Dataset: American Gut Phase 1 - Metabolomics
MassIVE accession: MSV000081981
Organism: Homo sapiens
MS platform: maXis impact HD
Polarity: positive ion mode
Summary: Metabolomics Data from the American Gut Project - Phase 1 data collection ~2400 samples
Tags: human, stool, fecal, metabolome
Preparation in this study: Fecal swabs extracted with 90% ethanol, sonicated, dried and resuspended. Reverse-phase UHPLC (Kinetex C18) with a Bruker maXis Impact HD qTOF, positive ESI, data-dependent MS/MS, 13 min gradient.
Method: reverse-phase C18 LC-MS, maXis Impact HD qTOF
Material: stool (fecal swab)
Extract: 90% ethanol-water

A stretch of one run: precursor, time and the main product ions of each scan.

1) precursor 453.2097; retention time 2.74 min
132.0891 20
245.1307 29
267.0439 22
304.9775 20
305.0806 38
346.0660 24
363.1131 25
407.1849 39
450.2255 20
450.8164 22
451.2148 974
453.2084 999

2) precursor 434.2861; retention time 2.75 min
89.0603 343
133.0855 396
134.0893 38
177.1112 229
178.1140 25
221.1370 71
265.1646 32
309.1907 22
327.1996 30
371.2267 36
415.2535 999
416.2568 218
417.2603 43
432.2799 323

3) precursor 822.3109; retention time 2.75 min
213.0900 46
239.0512 53
245.0213 42
253.0547 51
254.0288 43
272.0331 43
283.0714 96
294.0599 123
309.0753 51
311.0836 47
334.0821 43
336.0962 92
344.1318 42
350.0505 42
363.0856 53
364.1055 83
389.1948 47
395.1122 46
438.2385 51
553.2833 49
568.8146 49
635.1110 46
636.6704 55
662.2629 46
663.1720 42
692.2421 55
820.3258 114
822.3027 999

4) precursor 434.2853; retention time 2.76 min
89.0604 378
90.0646 24
133.0857 456
134.0894 28
177.1124 188
221.1364 60
265.1650 20
327.2006 30
371.2249 28
415.2530 999
416.2572 205
417.2575 32
432.2797 305
434.2852 23

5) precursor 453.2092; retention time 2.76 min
146.0592 10
162.0527 11
171.9127 13
204.0915 11
205.0387 8
207.0027 10
231.0863 11
258.0901 9
263.0578 15
283.8268 10
285.1592 12
309.0214 8
319.0876 10
331.9880 9
340.0425 8
342.0840 10
349.1596 10
364.1360 9
367.9351 12
375.2119 10
377.0608 9
426.4790 8
430.9532 9
450.2362 11
451.2153 416
453.2081 999

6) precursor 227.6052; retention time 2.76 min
105.0566 52
126.0435 130
129.0202 54
139.0518 61
140.0525 73
143.0029 63
145.0180 115
149.0594 55
149.0953 63
161.0640 505
162.0287 69
163.0279 163
174.0711 143
180.1031 54
181.0383 182
181.1073 80
183.0426 75
183.0777 660
185.0788 54
189.0420 99
190.0971 63
194.8414 65
205.0393 55
205.0909 999
207.0523 672
209.0557 55
219.0834 50
225.0707 310

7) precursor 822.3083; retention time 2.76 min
183.0145 37
187.9990 50
203.1694 48
216.9647 46
224.9994 73
225.9941 63
241.0735 51
268.0794 40
270.0540 66
274.0338 40
281.8138 41
283.0695 54
284.0713 51
293.0617 69
309.0721 40
339.0644 39
347.1202 54
359.1048 43
382.1430 46
394.4029 39
455.0728 44
469.1337 54
616.1209 39
692.2338 54
797.4835 52
819.4229 63
820.3139 77
822.3077 999

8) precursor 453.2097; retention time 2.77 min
393.2093 111
394.2117 26
451.2153 999
453.2125 133

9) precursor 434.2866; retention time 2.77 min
89.0606 331
133.0855 350
134.0894 26
177.1115 194
221.1363 64
265.1634 28
283.1752 23
327.2000 24
371.2256 33
415.2528 999
416.2562 197
417.2589 35
432.2803 319

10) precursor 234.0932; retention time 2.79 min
112.9894 79
117.1025 94
121.0681 94
133.1025 126
136.0464 79
137.1313 59
148.0602 97
152.0570 88
155.0475 106
159.0479 103
159.1127 76
161.0663 215
163.0262 88
164.0322 97
165.0697 62
168.0530 73
175.1475 59
183.0765 94
191.0621 79
203.0542 59
203.0770 100
205.0907 626
207.0540 65
218.0882 47
221.0763 59
234.0916 999

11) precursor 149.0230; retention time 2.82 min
79.0520 94
88.0152 97
104.0100 52
121.0301 194
131.0831 52
139.0390 73
144.9814 106
149.0251 999

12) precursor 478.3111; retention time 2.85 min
89.0602 457
131.0707 21
133.0856 508
134.0885 27
177.1114 239
178.1133 23
221.1375 82
265.1637 40
309.1890 26
327.2026 23
371.2226 31
415.2541 45
459.2792 999
460.2820 259
461.2826 54
476.3055 548
478.3128 40

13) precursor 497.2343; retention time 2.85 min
144.0139 16
153.1003 12
185.0112 14
194.0508 14
217.1084 11
226.0589 11
228.0287 14
255.1191 14
264.0562 12
265.1074 14
267.1453 15
268.1223 11
269.1087 26
305.1286 12
310.0750 16
319.1499 11
327.1404 15
393.2041 11
396.1831 14
419.1393 14
454.0979 11
480.8204 14
485.3654 17
494.3000 14
495.1800 23
495.2396 422
495.3332 12
497.2352 999

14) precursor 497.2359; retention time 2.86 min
253.1371 15
266.1022 12
271.1058 13
283.1172 12
285.0977 14
494.2083 14
494.2430 20
495.1839 14
495.2417 598
495.3187 14
497.2361 999

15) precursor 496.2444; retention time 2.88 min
265.1026 30
437.2358 462
438.2418 96
439.2380 29
496.2445 999

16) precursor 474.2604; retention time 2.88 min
87.0447 29
89.0604 409
103.0397 164
131.0691 24
133.0858 460
147.0653 22
175.0959 22
177.1116 222
178.1157 24
191.0910 25
221.1367 80
265.1617 36
309.1893 22
371.2285 33
415.2510 30
459.2802 999
460.2830 141
474.2604 22

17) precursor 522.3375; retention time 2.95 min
87.0445 28
89.0605 332
131.0706 21
133.0856 363
134.0889 28
177.1115 181
221.1370 62
265.1633 35
309.1878 26
353.2164 22
415.2539 25
459.2802 30
503.3063 999
504.3100 225
505.3122 45
520.3325 988
522.3373 47

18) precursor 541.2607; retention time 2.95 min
140.0941 10
228.0940 10
230.0955 10
259.8876 11
280.9710 9
291.9887 13
314.0208 10
325.1581 13
332.7337 10
370.0703 10
401.0949 12
407.7338 13
428.2261 13
495.1232 17
539.1491 11
539.2645 447
541.2614 999

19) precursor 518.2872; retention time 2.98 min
87.0441 148
89.0606 750
90.0641 42
103.0398 549
104.0448 54
131.0719 43
133.0854 736
134.0899 77
147.0650 72
156.0099 28
163.0944 44
175.0981 76
177.1105 395
191.0883 102
221.1367 88
235.1148 74
239.1518 52
265.1635 115
279.1398 29
283.1758 43
309.1926 33
327.1974 43
459.2819 54
471.2773 35
473.2567 40
503.3035 999
504.3089 189
518.2905 128

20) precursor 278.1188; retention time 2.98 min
98.9730 58
133.0181 75
139.0482 82
146.0422 68
147.0349 137
148.0544 147
152.0611 63
160.0456 70
163.0186 116
165.0674 84
166.0874 82
167.0868 65
168.0507 79
174.0741 77
181.0578 93
183.0784 114
189.0519 86
196.9682 63
203.0806 205
205.0127 77
205.0909 189
206.0619 100
233.0677 91
247.1085 133
249.1174 168
251.0834 126
256.1009 86
278.1192 999

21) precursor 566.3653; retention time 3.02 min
89.0607 217
133.0857 266
177.1119 117
221.1379 41
309.1914 22
547.3331 588
548.3340 148
549.3375 35
564.3593 999
566.3656 49

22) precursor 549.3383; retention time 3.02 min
87.0450 63
89.0608 800
90.0640 36
103.0399 24
107.0713 20
131.0688 61
133.0857 999
134.0901 52
175.0955 49
177.1115 619
178.1141 51
219.1205 25
221.1375 160
265.1624 74
283.1739 39
309.1916 59
327.2002 43
353.2151 60
371.2261 33
397.2436 29
415.2562 30
459.2817 53
503.3040 60
547.3320 981
549.3355 61

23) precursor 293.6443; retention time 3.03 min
89.0605 366
139.0570 181
145.0173 670
155.0691 161
160.0599 218
161.0628 309
163.0261 205
174.0704 245
183.0767 406
187.0976 174
189.0443 483
196.0846 141
205.0933 184
207.0561 325
215.0553 168
218.0969 258
225.0601 198
227.1078 379
233.0666 513
235.0881 124
240.1120 255
249.1174 899
251.0767 533
262.1201 315
271.0620 124
271.1304 999
277.0948 573
278.0995 335

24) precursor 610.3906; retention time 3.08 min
87.0453 22
89.0605 297
131.0718 23
133.0858 268
177.1110 135
221.1351 37
591.3598 459
592.3623 110
593.3667 27
608.3846 999
610.3914 56

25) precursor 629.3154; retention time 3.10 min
107.0854 12
164.9089 12
213.1292 13
217.0479 15
228.0568 13
284.0924 29
315.1590 26
315.6683 13
323.1381 14
335.0932 14
348.1755 16
378.2093 13
398.1442 16
452.2178 14
467.0439 16
470.1526 13
485.0935 15
547.1887 13
569.3171 14
570.3104 19
571.3019 14
587.3320 15
612.2668 15
613.1526 14
626.3314 15
627.0343 13
627.3212 520
629.3139 999

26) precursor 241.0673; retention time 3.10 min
97.0649 64
153.0895 73
159.0692 162
181.0446 327
183.1083 52
195.1170 52
212.1201 76
222.0818 58
223.1335 73
241.0656 999

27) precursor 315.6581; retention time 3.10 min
89.0592 116
124.9887 56
133.0849 79
139.0505 57
144.0769 146
145.0148 70
161.0659 143
163.0279 276
164.0303 49
166.0877 87
181.0370 142
188.1042 119
189.0422 54
196.0856 79
205.0890 60
207.0519 266
210.1209 120
218.1010 83
220.1232 73
233.0700 355
251.0783 137
262.1207 74
277.0914 272
293.1505 189
306.0188 51
307.1730 53
307.6732 50
315.6586 999

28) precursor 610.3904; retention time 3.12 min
89.0606 235
131.0715 22
133.0857 334
134.0897 30
177.1117 119
221.1376 29
591.3594 413
592.3611 125
593.3655 44
608.3853 999
610.3896 56

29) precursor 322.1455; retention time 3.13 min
104.0450 91
115.0378 91
120.0833 81
126.0893 97
130.0455 125
159.0607 179
159.0925 97
161.0630 88
164.0706 229
175.0813 128
177.0227 91
177.0644 100
183.0765 204
196.0972 238
207.0463 182
210.1123 122
215.0675 85
226.0931 88
248.1104 91
249.0900 91
252.0915 122
262.1386 85
270.1145 128
287.1840 91
291.1234 128
295.1035 110
317.0913 110
322.1442 999

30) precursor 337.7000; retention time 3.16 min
89.0608 999
133.0859 523
144.0778 529
145.0173 116
163.0290 68
166.0888 493
177.1090 121
183.0753 83
188.1040 383
189.0444 107
207.0565 219
210.1132 192
218.1007 146
221.1402 97
222.1403 83
227.1095 62
233.0692 130
240.1086 102
251.0792 240
262.1250 116
276.1582 75
277.0979 161
291.1675 65
293.1340 77
315.1579 463
315.6584 122
329.1875 243
329.6873 72

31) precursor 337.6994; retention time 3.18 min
89.0612 999
103.0371 95
133.0853 184
144.0770 133
145.0165 174
166.0895 704
173.0758 110
177.1136 160
188.1030 232
207.0538 159
210.1159 141
221.1448 93
232.1324 102
233.0717 73
240.1113 168
248.9685 72
254.1429 129
277.0954 99
278.1043 93
283.1797 93
292.9578 73
315.0468 70
315.1546 126
321.1193 108
329.1887 174
329.6826 70
330.1913 108
336.1842 97

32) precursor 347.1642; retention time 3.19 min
83.0875 18
89.0614 21
93.9986 32
104.0455 26
132.0701 25
166.0872 20
174.0192 21
191.0737 19
195.1019 30
204.0659 99
216.9283 19
222.1421 21
227.1238 27
229.0018 23
244.1267 19
249.1093 41
255.0945 18
257.1037 18
267.1013 20
286.1091 19
286.1815 18
287.9465 19
291.7436 23
291.8800 21
307.1316 21
331.1876 21
345.1582 64
347.1667 999

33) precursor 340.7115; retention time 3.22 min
80.0559 183
87.0444 61
89.0606 999
102.0681 176
107.0736 42
111.0712 36
120.0787 32
124.0808 178
131.0707 45
133.0853 888
134.0892 54
142.0917 47
146.0947 59
155.0979 250
164.1028 50
168.1062 22
175.0961 22
177.1118 336
178.1126 38
199.1243 99
221.1393 118
239.1486 38
243.1489 21

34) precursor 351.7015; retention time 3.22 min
87.0436 60
89.0608 999
90.0641 66
107.0688 49
114.0388 33
124.0828 42
131.0701 97
133.0850 603
134.0875 45
144.0776 623
146.0379 36
166.0896 794
167.0938 30
168.0600 35
177.1116 362
178.1096 73
188.1027 497
189.1091 40
195.1141 34
210.1137 154
217.1095 120
219.7826 37
221.1390 174
232.1315 120
254.1386 30
283.1782 53
309.1973 91
347.1681 40

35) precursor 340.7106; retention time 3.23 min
80.0562 130
87.0433 46
89.0605 845
90.0628 64
102.0673 205
107.0734 24
111.0703 20
124.0830 163
131.0693 24
133.0856 999
134.0868 27
142.0994 22
146.0922 96
155.0982 239
164.1037 27
177.1120 323
190.1139 31
199.1242 94
221.1036 20
221.1372 59
222.1428 26
239.1525 21
243.1504 44
307.1658 24

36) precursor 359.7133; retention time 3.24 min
86.0932 63
89.0610 999
131.0724 69
133.0858 584
144.0119 90
144.0786 227
151.0679 84
166.0891 302
173.0795 149
177.1111 143
179.0203 90
187.0770 69
188.1014 225
207.0527 206
210.1107 135
221.1435 72
232.1282 163
239.1220 98
239.1511 94
240.1065 174
251.0823 202
277.0930 90
329.6868 78
331.1776 76
337.1649 137
340.7118 96
349.8387 65
351.1987 570

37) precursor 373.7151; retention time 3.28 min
87.0451 65
89.0606 999
90.0634 97
131.0783 32
133.0861 519
134.0891 76
144.0768 433
166.0912 469
175.0979 34
177.1123 262
178.1119 52
188.1026 277
210.1155 143
211.1232 32
217.1056 23
221.1391 88
222.1400 39
232.1061 40
232.1306 67
265.1628 34
276.1535 27
283.1819 24
309.1909 27
362.7284 27
366.1632 24
373.7166 62

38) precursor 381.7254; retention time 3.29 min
89.0603 999
124.0827 44
133.0854 928
144.0773 185
155.0995 63
166.0890 469
175.0942 58
177.1116 400
188.1035 423
210.1169 332
217.1021 56
221.1369 148
232.1274 220
233.0722 46
243.1510 48
254.1418 122
255.1444 57
276.1537 75
277.0920 45
351.2008 61
359.1787 99
362.2222 142
362.7258 64
363.2222 76
371.2376 43
373.2160 551
373.7176 276
374.2146 82

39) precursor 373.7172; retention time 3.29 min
80.0578 32
87.0464 68
89.0606 999
130.0836 32
133.0853 519
134.0890 65
144.0770 306
166.0905 575
169.0216 32
177.1120 315
178.1115 35
188.1016 214
210.1155 166
222.1380 60
229.1567 32
232.1332 114
254.1402 38
261.1302 59
283.1738 46
287.1540 34
321.8930 30
331.1728 53
336.1750 35
351.6991 31
358.0008 65
373.7153 32

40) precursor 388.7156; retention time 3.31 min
80.0555 149
89.0606 860
103.0402 585
133.0871 535
146.0550 207
147.0652 243
151.0652 432
163.0306 180
166.0937 400
173.0774 378
177.0476 184
177.1110 302
178.1143 212
181.0631 355
188.1076 329
195.0972 256
217.1130 297
221.1396 212
231.1188 166
232.1356 405
235.0648 149
235.1210 351
239.1123 171
269.1106 212
357.2030 166
366.1616 184
380.2046 999
380.7172 193

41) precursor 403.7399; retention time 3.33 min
87.0457 64
89.0607 999
90.0621 63
102.0680 63
131.0704 50
133.0858 789
144.0765 294
155.0996 107
166.0896 504
177.1115 418
188.1045 660
199.1255 143
210.1166 304
221.1360 174
232.1311 311
240.1117 74
243.1524 107
254.1417 110
262.1240 65
265.1627 50
276.1546 48
381.1969 59
384.2365 255
384.7359 144
392.7509 90
395.2253 583
395.7271 175
396.2316 76

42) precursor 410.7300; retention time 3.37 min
89.0609 999
103.0418 234
120.0822 121
133.0847 228
144.0759 165
166.0913 390
177.1110 130
188.1101 349
195.0915 271
195.1194 101
199.0985 173
210.1180 245
221.1378 98
232.0854 95
235.0900 95
283.1605 124
324.2297 110
371.1806 95
391.1868 98
402.2189 370
409.1436 113

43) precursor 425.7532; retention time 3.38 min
89.0606 999
102.0688 40
133.0857 795
134.0878 63
144.0772 206
155.0991 62
166.0899 465
177.1117 367
188.1027 517
189.1057 43
199.1238 113
210.1158 368
218.0958 51
221.1384 215
232.1289 264
243.1487 49
251.0817 61
254.1433 233
265.1652 70
276.1539 123
277.1040 44
406.2517 225
406.7518 102
414.7603 79
415.2621 60
417.2400 671
417.7448 188
418.2412 62

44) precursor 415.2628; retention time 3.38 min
80.0561 50
87.0460 49
89.0601 905
90.0633 54
102.0678 106
107.0715 29
124.0809 48
131.0693 46
133.0853 999
134.0902 45
144.0762 187
146.0930 79
155.0979 159
166.0901 158
175.0958 42
177.1121 578
178.1119 41
188.1041 102
199.1248 179
210.1207 86
221.1379 208
232.1329 70
243.1515 128
265.1622 87
362.2271 24
406.2501 138
406.7481 64
413.2049 112

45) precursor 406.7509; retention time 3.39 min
80.0563 147
87.0449 95
89.0606 999
90.0655 50
102.0686 150
107.0687 30
111.0725 31
117.0905 33
124.0814 304
131.0723 28
133.0849 990
134.0881 45
142.0891 45
146.0940 176
149.0221 26
155.0984 269
164.1059 66
168.1048 58
177.1125 527
178.1164 63
193.0510 39
199.1240 216
221.1390 190
239.1449 24
243.1482 47
283.1567 22

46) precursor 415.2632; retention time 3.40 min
80.0553 52
87.0466 76
89.0605 999
90.0638 70
102.0683 127
103.0397 61
122.0627 41
124.0808 66
133.0854 814
134.0884 54
144.0769 160
155.0997 130
166.0891 198
175.0961 39
177.1115 549
178.1172 42
188.1015 153
199.1268 164
210.1161 72
221.1379 234
232.1276 58
265.1579 77
283.1794 43
353.2195 47
384.2403 44
406.2480 83
406.7493 72
413.2044 52

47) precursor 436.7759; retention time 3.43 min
80.0563 52
87.0451 130
89.0603 999
102.0680 81
107.0719 28
124.0807 96
133.0856 711
134.0902 56
144.0768 161
146.0926 64
155.0993 262
166.0898 176
175.0963 64
177.1110 519
178.1142 36
188.1021 141
199.1258 195
210.1154 79
221.1393 257
232.1295 64
243.1503 98
254.1409 40
265.1627 71
283.1741 34
309.1878 48
428.2634 95
435.2196 159
436.7798 34

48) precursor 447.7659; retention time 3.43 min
87.0460 86
89.0603 999
90.0643 61
133.0853 942
134.0904 87
144.0766 285
146.0928 61
166.0903 359
177.1118 501
188.1021 354
199.1284 66
210.1155 217
221.1369 149
232.1288 356
243.1534 79
254.1436 260
265.1645 100
276.1555 124
417.2371 91
428.2591 141
428.7674 144
436.7787 122
437.2704 94
437.7803 75
439.2516 690
439.7531 285
440.2586 72
446.2167 62

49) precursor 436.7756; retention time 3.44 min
80.0551 47
87.0452 52
89.0605 988
90.0639 49
102.0683 91
111.0740 49
124.0808 72
131.0697 72
133.0857 999
134.0892 62
144.0763 164
146.0950 38
155.0972 174
166.0903 169
175.0976 51
177.1121 644
188.1025 162
199.1267 252
210.1157 102
221.1369 332
232.1285 64
243.1508 138
254.1402 64
265.1634 68
397.2333 36
428.2634 111
428.7646 85
435.2206 168

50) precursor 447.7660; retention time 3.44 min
89.0597 913
117.0904 64
133.0851 999
134.0885 92
144.0777 306
155.0982 85
166.0895 548
175.0975 78
177.1119 543
188.1030 396
210.1157 368
217.1019 64
221.1378 226
232.1295 322
233.0718 117
243.1540 109
254.1409 250
265.1611 90
276.1542 204
283.1756 84
428.2618 120
428.7620 75
436.7775 164
437.2751 77
439.2518 869
439.7566 259
440.2495 74
440.2766 65

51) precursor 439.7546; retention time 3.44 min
89.0604 999
90.0644 46
117.0891 40
133.0858 718
134.0893 85
144.0765 251
155.0980 132
164.1051 53
166.0898 447
175.0955 88
177.1115 416
178.1160 41
188.1029 304
199.1256 107
200.1267 28
210.1163 268
221.1357 53
232.1265 117
240.1552 27
243.1221 27
243.1458 27
254.1477 69
265.1623 44
276.1497 49
284.1795 45
298.1629 28
320.6867 28
437.2303 43
